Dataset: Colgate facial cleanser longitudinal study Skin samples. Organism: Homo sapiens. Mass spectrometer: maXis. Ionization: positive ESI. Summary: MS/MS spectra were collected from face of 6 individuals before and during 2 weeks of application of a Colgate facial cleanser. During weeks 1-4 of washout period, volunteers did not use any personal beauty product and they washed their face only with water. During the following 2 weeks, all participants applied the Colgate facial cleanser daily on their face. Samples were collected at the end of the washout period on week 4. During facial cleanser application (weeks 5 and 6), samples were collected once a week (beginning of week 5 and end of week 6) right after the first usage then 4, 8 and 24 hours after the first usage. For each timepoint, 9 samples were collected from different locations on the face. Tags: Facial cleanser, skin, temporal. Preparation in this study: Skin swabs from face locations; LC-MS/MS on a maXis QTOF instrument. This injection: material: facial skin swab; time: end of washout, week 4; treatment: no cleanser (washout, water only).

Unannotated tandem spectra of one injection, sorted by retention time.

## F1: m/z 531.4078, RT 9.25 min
M/Z,Abundance
91.0013,160
105.0693,163
111.0757,129
123.0106,231
124.0882,332
175.1358,149
200.1734,175
229.2197,121
238.1880,124
250.2558,217
263.1559,194
273.1761,160
274.1830,267
295.2546,172
364.2189,141
419.2337,177
513.4019,129
531.4006,999

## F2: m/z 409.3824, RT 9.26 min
M/Z,Abundance
109.1024,145
145.1023,60
161.1305,89
164.1448,56
177.1629,113
185.1352,64
187.1448,75
189.1705,60
203.0913,89
205.1873,109
215.1837,69
217.1897,85
231.2093,89
241.1378,68
252.1899,57
273.2570,70
311.2767,76
409.3769,999

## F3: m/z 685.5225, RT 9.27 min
M/Z,Abundance
131.0627,79
171.0693,112
175.1335,196
176.1426,79
213.0588,80
251.1964,117
257.1337,81
291.2148,106
350.2678,171
427.2587,79
434.3367,87
506.3330,85
598.9486,101
682.5455,79
683.4611,79
683.5514,103
683.5930,82
685.5251,999

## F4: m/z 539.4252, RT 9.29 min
M/Z,Abundance
117.0905,94
133.0867,79
163.1108,84
165.1284,123
173.1465,71
179.0964,99
181.1216,79
205.1446,75
211.1352,98
238.2530,107
250.2489,114
264.2619,74
265.1556,71
300.2651,98
317.1587,82
395.3230,74
404.2558,71
539.4250,999

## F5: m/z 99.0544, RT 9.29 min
M/Z,Abundance
98.9454,153
98.9851,146
99.0565,999
99.0798,55

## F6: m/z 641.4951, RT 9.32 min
M/Z,Abundance
99.0415,57
101.0945,75
211.1296,60
215.1566,61
227.1951,92
234.1822,81
240.0359,58
269.2390,63
281.2427,65
296.1931,71
309.2262,60
385.1118,63
409.3450,74
621.5043,64
622.6561,63
638.3633,82
639.4684,61
641.4910,999

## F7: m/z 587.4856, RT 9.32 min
M/Z,Abundance
115.0632,122
117.0908,200
135.1029,157
165.0912,115
201.1882,282
227.1258,114
236.1758,130
243.1704,114
279.0748,403
281.2480,999
307.1115,124
327.2940,144
363.1685,120
371.2578,170
419.2345,850
420.2402,140
475.2936,834
531.3609,348

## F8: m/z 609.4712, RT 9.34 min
M/Z,Abundance
89.0575,154
101.0560,228
113.1359,121
117.0884,248
118.0911,109
175.1300,146
209.1170,111
216.1669,162
219.1181,111
223.0723,131
226.2141,115
233.1683,123
247.2348,119
256.2336,140
269.1507,125
341.2208,154
356.0670,129
609.4753,999

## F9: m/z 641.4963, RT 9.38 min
M/Z,Abundance
96.9249,42
115.0711,30
175.1312,31
205.1015,37
211.9347,36
233.1820,41
237.1529,29
253.1005,49
295.2643,37
313.2721,30
338.2447,33
399.2865,46
411.3547,30
638.5200,31
639.3745,31
639.4715,101
639.5132,47
641.4918,999

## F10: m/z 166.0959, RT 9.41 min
M/Z,Abundance
139.1129,157
166.0973,999

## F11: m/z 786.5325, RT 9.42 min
M/Z,Abundance
101.0599,216
117.0894,365
124.0855,999
175.1297,310
203.1666,190
215.1614,254
261.1695,371
267.8734,196
283.2608,263
495.2673,342
523.4483,210
551.3320,564
607.3925,412
663.4662,751
664.4543,330
783.6354,430
784.6655,336
786.5438,377

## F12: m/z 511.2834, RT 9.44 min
M/Z,Abundance
122.1059,169
124.0871,141
142.9393,999
175.1462,166
183.1355,217
235.2029,198
238.2646,234
251.1680,138
264.2536,144
274.8068,144
282.2746,195
324.1425,215
398.0473,130
475.3072,152
487.8115,138
492.4416,147
492.4893,150
511.2863,175

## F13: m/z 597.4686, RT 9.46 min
M/Z,Abundance
101.0567,90
111.0788,109
124.0854,105
175.1294,121
183.1474,79
203.1291,69
211.0927,90
216.1476,75
231.0950,80
234.2256,71
256.2397,65
300.0644,70
312.3173,75
371.1017,70
407.3047,69
541.3751,76
594.5314,66
597.4698,999

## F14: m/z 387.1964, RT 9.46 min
M/Z,Abundance
97.0700,209
98.9822,229
107.0816,151
167.0562,269
169.0848,420
177.0862,195
211.1079,225
215.0485,198
223.0724,158
252.0020,175
327.0073,222
339.3577,229
351.1225,198
371.1138,205
385.1845,192
385.2582,259
385.3409,360
387.1909,999

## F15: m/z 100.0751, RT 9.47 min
M/Z,Abundance
98.9838,197
99.0494,48
100.0504,260
100.0759,999
100.1126,312

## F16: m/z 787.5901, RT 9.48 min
M/Z,Abundance
87.0467,91
103.0757,104
115.0725,76
117.0927,94
165.0925,72
233.1700,76
253.1075,81
255.2357,76
263.1870,91
265.1442,106
283.2669,198
284.2728,106
327.0757,77
784.6326,104
785.5511,92
785.5897,232
785.6636,123
787.5845,999

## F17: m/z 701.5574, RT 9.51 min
M/Z,Abundance
88.0745,64
157.1196,69
175.1292,66
231.1581,52
278.2361,53
313.3068,46
323.2057,42
371.1103,48
519.4649,52
664.4339,49
676.5159,49
680.4845,54
698.4301,101
698.5048,49
698.9898,92
699.5314,422
699.6376,45
701.5482,999

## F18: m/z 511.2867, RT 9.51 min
M/Z,Abundance
142.9411,999
169.0904,168
174.0439,150
197.1519,105
209.0731,131
229.7992,105
239.0561,119
241.1554,164
251.1513,138
257.2098,112
318.8010,124
327.2018,89
342.9160,96
419.2762,87
426.7899,126
489.8207,140
495.2620,103
509.4196,122

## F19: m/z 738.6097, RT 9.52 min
M/Z,Abundance
117.0875,117
132.0394,125
157.1173,100
167.0555,92
175.1321,103
188.1570,92
201.1884,97
227.2012,255
233.1745,149
234.1790,104
255.2264,253
283.2652,999
284.2673,150
289.1726,110
589.5250,106
735.4559,139
736.5785,93
738.6036,686

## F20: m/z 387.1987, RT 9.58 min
M/Z,Abundance
98.9804,142
101.0610,183
111.0461,137
149.0513,205
153.0846,134
162.0986,129
179.1075,112
186.1851,119
195.0653,117
195.0919,119
207.0309,264
223.0430,104
327.0744,127
341.1984,162
373.2528,117
385.1855,119
385.2903,208
387.1984,999

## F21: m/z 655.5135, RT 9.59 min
M/Z,Abundance
97.0606,23
117.0926,29
127.1480,14
133.0816,17
149.1350,16
198.1205,22
227.2427,21
233.1664,15
258.9386,20
299.0605,15
327.3195,15
336.3268,14
339.1127,14
399.2116,15
430.2803,17
482.3902,31
581.4136,19
655.5106,999

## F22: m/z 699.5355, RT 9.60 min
M/Z,Abundance
99.0821,317
117.0937,439
139.0789,327
141.0902,341
177.1626,361
182.1197,317
191.1234,283
211.1571,307
234.1779,390
281.2469,443
309.2785,341
343.1723,307
389.2570,292
396.1757,288
472.3498,346
641.4419,327
697.5145,590
699.5365,999

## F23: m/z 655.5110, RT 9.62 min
M/Z,Abundance
87.0415,9
157.1219,7
178.9842,7
181.0885,5
228.2059,9
257.2306,7
270.2467,7
277.2182,5
281.2550,6
287.1984,6
335.1420,5
399.2664,6
652.4887,7
652.5526,6
653.4946,9
655.5112,999

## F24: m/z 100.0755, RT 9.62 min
M/Z,Abundance
99.0499,85
100.0752,999
100.1121,598

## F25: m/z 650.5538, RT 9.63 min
M/Z,Abundance
117.0950,257
171.1415,117
175.1340,111
176.1352,103
227.1983,380
227.2322,105
228.2076,153
242.9615,121
244.1721,141
255.2307,572
283.2636,999
285.2665,108
609.4620,139
633.5493,114
647.4617,128
648.4482,113
648.5652,172
650.5585,705

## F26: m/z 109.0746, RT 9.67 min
M/Z,Abundance
96.8559,50
98.9470,156
109.0739,999

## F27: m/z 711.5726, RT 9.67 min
M/Z,Abundance
97.1009,27
115.1120,27
117.0925,47
127.1501,24
145.0866,31
173.1499,93
175.1326,50
203.1213,38
227.1900,25
233.1747,52
256.2339,28
269.2540,38
283.2653,40
291.2109,41
359.2153,29
371.2550,25
393.1965,28
711.5736,999

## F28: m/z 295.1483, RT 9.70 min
M/Z,Abundance
97.0573,131
127.1188,205
139.0734,227
159.0979,183
163.1138,192
177.1672,148
180.1175,150
201.0854,88
211.1334,181
219.1734,110
224.0907,150
235.1712,99
249.1006,85
252.1024,205
293.1675,131
295.1521,999

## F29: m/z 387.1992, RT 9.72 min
M/Z,Abundance
95.0817,82
101.0683,131
109.0952,138
247.2395,80
252.0036,108
252.9893,28
254.1138,127
271.1518,68
299.0587,78
327.0132,49
340.3402,89
341.1783,61
342.1885,76
385.1820,68
385.2031,99
385.2562,237
387.1957,999

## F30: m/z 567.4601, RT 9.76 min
M/Z,Abundance
139.0782,16
169.1953,21
253.1360,17
255.2296,20
281.2940,44
282.2740,171
283.2911,41
284.2813,17
285.2414,21
299.2991,43
309.3265,37
310.1524,18
310.3106,131
327.3335,58
341.1639,16
482.4518,16
565.5648,165
567.4588,999

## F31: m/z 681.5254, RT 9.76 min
M/Z,Abundance
117.0909,76
141.0884,81
159.1334,76
223.0621,96
284.9994,77
319.2685,71
325.1140,80
353.1563,76
369.3774,76
381.1906,88
401.1768,84
458.2018,63
533.3251,68
597.9518,73
599.9426,72
679.4620,87
679.5015,175
681.5237,999

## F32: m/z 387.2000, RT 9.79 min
M/Z,Abundance
101.0583,52
111.0856,140
156.9823,101
179.0613,108
189.0112,82
199.1462,90
219.1267,69
231.0065,65
249.1103,97
267.0461,121
283.1626,99
311.1838,118
329.0202,105
341.1886,77
353.1535,43
385.1980,338
385.2557,330
387.1998,999

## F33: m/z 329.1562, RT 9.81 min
M/Z,Abundance
123.0402,123
137.0553,49
189.0157,22
197.1061,62
239.1140,68
253.1350,51
254.1465,48
255.1200,64
307.2099,39
313.2430,83
329.1580,999

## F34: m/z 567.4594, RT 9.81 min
M/Z,Abundance
114.0908,149
164.9220,154
165.1658,127
281.2910,281
282.2797,520
283.2814,234
284.2753,196
299.3002,252
309.3278,361
310.3068,999
311.3173,130
321.1319,120
327.3216,152
332.1407,127
547.5547,149
550.5094,172
565.5609,716
567.4573,653

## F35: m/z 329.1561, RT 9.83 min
M/Z,Abundance
98.9785,122
138.0648,133
175.1510,97
197.0770,140
245.1281,108
255.1601,91
256.1281,84
270.1366,89
271.1238,71
286.1797,108
286.9897,66
327.2469,91
329.1584,999

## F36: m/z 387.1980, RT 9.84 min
M/Z,Abundance
95.0440,170
135.0781,150
151.1114,194
167.0585,197
195.1320,136
197.0746,184
211.1689,170
225.0813,180
241.0985,133
256.1197,262
296.3412,221
297.0872,228
315.1504,143
329.1479,160
385.1889,510
385.2230,241
385.2499,251
387.2001,999

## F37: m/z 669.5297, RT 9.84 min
M/Z,Abundance
99.0789,58
117.0933,72
123.0413,64
180.0769,51
207.0928,54
209.0756,66
214.1574,74
244.0712,49
255.2380,107
283.2564,49
300.0523,62
313.1621,143
329.1451,87
353.1540,95
367.1737,96
494.3564,47
667.5426,999
669.5328,750

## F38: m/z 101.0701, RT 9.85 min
M/Z,Abundance
100.1109,124
101.0710,999

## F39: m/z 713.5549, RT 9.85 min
M/Z,Abundance
123.0398,39
148.0868,57
173.1537,53
175.1371,59
233.1770,70
247.0858,37
281.2419,38
285.2715,44
327.1436,47
341.2014,39
343.9153,39
409.2358,47
430.2180,37
441.1247,45
691.5848,51
710.5955,86
711.5595,104
713.5508,999

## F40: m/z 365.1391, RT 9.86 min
M/Z,Abundance
167.0588,26
178.9648,37
193.0880,64
219.1106,16
243.1041,59
249.1506,87
252.1201,49
256.0541,44
275.0945,27
305.1267,38
305.2441,39
307.1001,59
307.1798,36
331.1852,36
363.1322,52
363.1837,27
363.2222,65
365.1339,999

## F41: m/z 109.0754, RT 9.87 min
M/Z,Abundance
108.0518,55
108.0827,336
109.0760,999

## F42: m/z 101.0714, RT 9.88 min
M/Z,Abundance
100.1130,24
101.0708,999

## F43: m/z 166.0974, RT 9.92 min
M/Z,Abundance
107.0596,72
124.0873,132
148.0873,61
166.1006,999

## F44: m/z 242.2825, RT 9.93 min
M/Z,Abundance
90.9762,194
106.9514,133
148.9778,179
174.9345,77
179.0057,53
190.9978,27
191.0203,118
192.0017,100
193.0095,236
195.0014,116
203.0017,110
216.1155,135
240.1652,102
242.2812,999

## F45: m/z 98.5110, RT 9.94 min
M/Z,Abundance
80.9370,400
87.0060,999
87.0859,173
88.0042,313
88.9520,302
90.9478,842

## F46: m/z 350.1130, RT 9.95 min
M/Z,Abundance
152.8820,245
199.0277,211
212.0158,255
218.8906,197
219.8940,221
231.8565,197
235.8956,190
235.9098,221
237.0812,204
253.9070,302
257.9067,241
264.7909,190
268.0585,710
282.8795,194
309.0898,646
311.0852,336
326.1569,279
327.1590,999

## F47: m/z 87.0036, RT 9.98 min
M/Z,Abundance
87.0045,999

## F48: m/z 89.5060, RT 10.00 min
M/Z,Abundance
81.9372,43
87.0043,999
